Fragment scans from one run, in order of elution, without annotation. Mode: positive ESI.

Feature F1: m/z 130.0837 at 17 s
m/z 84.0389 (I=7) m/z 84.0768 (I=45) m/z 85.0788 (I=3) m/z 113.0552 (I=2)
m/z 130.0845 (I=100)

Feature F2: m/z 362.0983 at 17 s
m/z 85.0241 (I=62) m/z 86.0286 (I=8) m/z 97.0251 (I=33) m/z 101.0088 (I=8)
m/z 103.0351 (I=8) m/z 108.0115 (I=9) m/z 127.0368 (I=70) m/z 145.0463 (I=100)
m/z 161.0262 (I=14) m/z 163.0587 (I=99) m/z 164.0620 (I=18) m/z 170.0290 (I=18)
m/z 179.0376 (I=9) m/z 181.0481 (I=10) m/z 185.0386 (I=14) m/z 191.0326 (I=18)
m/z 192.0389 (I=9) m/z 198.0935 (I=12) m/z 200.0258 (I=9) m/z 200.0455 (I=18)
m/z 203.0520 (I=46) m/z 249.0281 (I=8) m/z 260.0844 (I=9) m/z 261.0357 (I=11)
m/z 272.0696 (I=9) m/z 281.0705 (I=70) m/z 325.1206 (I=15) m/z 362.0930 (I=18)

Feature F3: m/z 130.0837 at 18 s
m/z 84.0759 (I=40) m/z 106.9411 (I=4) m/z 106.9596 (I=3) m/z 108.9600 (I=5)
m/z 112.0827 (I=4) m/z 130.0837 (I=100)

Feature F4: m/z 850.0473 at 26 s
m/z 173.0773 (I=5) m/z 245.9295 (I=18) m/z 246.9166 (I=4) m/z 248.9220 (I=10)
m/z 250.9632 (I=5) m/z 268.9214 (I=5) m/z 319.9319 (I=5) m/z 358.9940 (I=8)
m/z 452.9376 (I=4) m/z 489.7552 (I=7) m/z 503.8816 (I=5) m/z 506.8730 (I=7)
m/z 514.9900 (I=5) m/z 563.9607 (I=4) m/z 600.4254 (I=7) m/z 615.2720 (I=8)
m/z 655.9129 (I=7) m/z 669.8230 (I=9) m/z 675.9791 (I=4) m/z 682.2231 (I=7)
m/z 693.9737 (I=4) m/z 763.8597 (I=5) m/z 788.6971 (I=7) m/z 807.9957 (I=100)
m/z 809.0118 (I=30) m/z 810.0426 (I=5) m/z 828.7574 (I=5) m/z 850.0401 (I=7)

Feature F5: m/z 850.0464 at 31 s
m/z 228.9546 (I=8) m/z 243.9400 (I=7) m/z 254.9760 (I=11) m/z 256.9700 (I=15)
m/z 318.9087 (I=15) m/z 319.9391 (I=13) m/z 339.9467 (I=8) m/z 447.9626 (I=8)
m/z 451.9909 (I=14) m/z 523.9636 (I=10) m/z 537.3085 (I=5) m/z 543.9596 (I=10)
m/z 544.8668 (I=6) m/z 563.9758 (I=8) m/z 571.9566 (I=7) m/z 602.7247 (I=13)
m/z 654.8062 (I=10) m/z 672.7721 (I=6) m/z 675.9638 (I=7) m/z 718.8875 (I=9)
m/z 808.0033 (I=100) m/z 808.1081 (I=8) m/z 808.9177 (I=5) m/z 808.9852 (I=24)
m/z 830.8571 (I=6) m/z 850.0542 (I=20)

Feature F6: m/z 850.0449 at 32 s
m/z 223.9335 (I=9) m/z 244.9218 (I=5) m/z 268.0877 (I=8) m/z 303.0657 (I=6)
m/z 312.0220 (I=11) m/z 385.8280 (I=12) m/z 390.9503 (I=9) m/z 398.7503 (I=7)
m/z 416.9479 (I=8) m/z 431.9416 (I=8) m/z 449.9325 (I=9) m/z 471.9467 (I=6)
m/z 486.8883 (I=6) m/z 524.8204 (I=8) m/z 552.0114 (I=10) m/z 563.9842 (I=10)
m/z 575.6930 (I=6) m/z 624.9986 (I=6) m/z 664.4597 (I=9) m/z 665.2678 (I=5)
m/z 673.8486 (I=9) m/z 676.0153 (I=9) m/z 773.9747 (I=14) m/z 808.0004 (I=100)
m/z 808.0733 (I=7) m/z 808.3109 (I=7) m/z 808.9964 (I=12) m/z 850.0450 (I=17)

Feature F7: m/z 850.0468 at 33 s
m/z 132.9829 (I=9) m/z 245.9320 (I=8) m/z 250.9104 (I=8) m/z 326.9360 (I=5)
m/z 339.0046 (I=5) m/z 359.9417 (I=7) m/z 411.0197 (I=8) m/z 440.9876 (I=8)
m/z 471.9630 (I=6) m/z 523.9794 (I=8) m/z 543.9403 (I=6) m/z 566.8325 (I=9)
m/z 626.7451 (I=5) m/z 635.9512 (I=7) m/z 644.8831 (I=14) m/z 656.0411 (I=7)
m/z 662.9351 (I=7) m/z 675.9928 (I=5) m/z 696.0281 (I=5) m/z 722.5246 (I=8)
m/z 746.7978 (I=8) m/z 768.2029 (I=5) m/z 772.7749 (I=7) m/z 775.9549 (I=8)
m/z 808.0041 (I=100) m/z 809.0098 (I=26) m/z 809.9997 (I=5) m/z 850.0542 (I=13)

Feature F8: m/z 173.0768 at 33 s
m/z 84.9546 (I=15) m/z 105.9307 (I=7) m/z 123.9422 (I=8) m/z 128.9490 (I=20)
m/z 131.9285 (I=7) m/z 132.0407 (I=10) m/z 143.9698 (I=4) m/z 143.9969 (I=21)
m/z 146.9572 (I=8) m/z 150.0540 (I=8) m/z 162.0057 (I=18) m/z 166.9970 (I=10)
m/z 173.0782 (I=100)

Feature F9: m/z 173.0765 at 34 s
m/z 83.0085 (I=8) m/z 102.9647 (I=13) m/z 108.9160 (I=15) m/z 113.0718 (I=14)
m/z 136.0911 (I=7) m/z 163.0003 (I=15) m/z 173.0771 (I=100)

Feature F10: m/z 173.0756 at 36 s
m/z 84.9537 (I=11) m/z 102.9662 (I=8) m/z 105.0277 (I=6) m/z 126.9791 (I=8)
m/z 130.9616 (I=6) m/z 131.9595 (I=8) m/z 131.9964 (I=6) m/z 136.9426 (I=8)
m/z 147.0027 (I=10) m/z 148.9671 (I=5) m/z 151.0274 (I=6) m/z 151.9379 (I=6)
m/z 155.1001 (I=4) m/z 162.0101 (I=9) m/z 162.0364 (I=10) m/z 166.9838 (I=11)
m/z 173.0771 (I=100)

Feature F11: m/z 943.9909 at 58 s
m/z 386.3474 (I=10) m/z 397.4849 (I=15) m/z 450.5244 (I=11) m/z 530.1614 (I=7)
m/z 572.8091 (I=12) m/z 579.8636 (I=13) m/z 606.1605 (I=14) m/z 609.6412 (I=12)
m/z 621.9924 (I=15) m/z 768.7112 (I=9) m/z 773.7777 (I=11) m/z 788.6653 (I=15)
m/z 825.7243 (I=8) m/z 844.3015 (I=9) m/z 846.7220 (I=6) m/z 858.6961 (I=6)
m/z 897.3961 (I=7) m/z 937.0554 (I=8) m/z 943.9875 (I=100)

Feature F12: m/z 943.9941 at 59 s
m/z 285.7340 (I=5) m/z 327.0046 (I=8) m/z 426.8976 (I=8) m/z 435.1241 (I=10)
m/z 450.9005 (I=8) m/z 621.7158 (I=8) m/z 650.6190 (I=7) m/z 657.8218 (I=8)
m/z 688.1758 (I=6) m/z 692.2452 (I=7) m/z 692.7565 (I=6) m/z 713.7639 (I=11)
m/z 727.9420 (I=5) m/z 738.1663 (I=10) m/z 740.8815 (I=8) m/z 754.8451 (I=6)
m/z 756.8405 (I=6) m/z 781.7316 (I=7) m/z 786.8563 (I=9) m/z 790.5855 (I=5)
m/z 814.9215 (I=6) m/z 823.7661 (I=10) m/z 824.1607 (I=9) m/z 842.6163 (I=12)
m/z 844.0870 (I=7) m/z 849.7976 (I=8) m/z 921.9783 (I=5) m/z 943.9896 (I=100)

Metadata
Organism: Citrus sinensis
Acquired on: maXis 4G
Material: leaf
Extract: ethanol (100%)
Project: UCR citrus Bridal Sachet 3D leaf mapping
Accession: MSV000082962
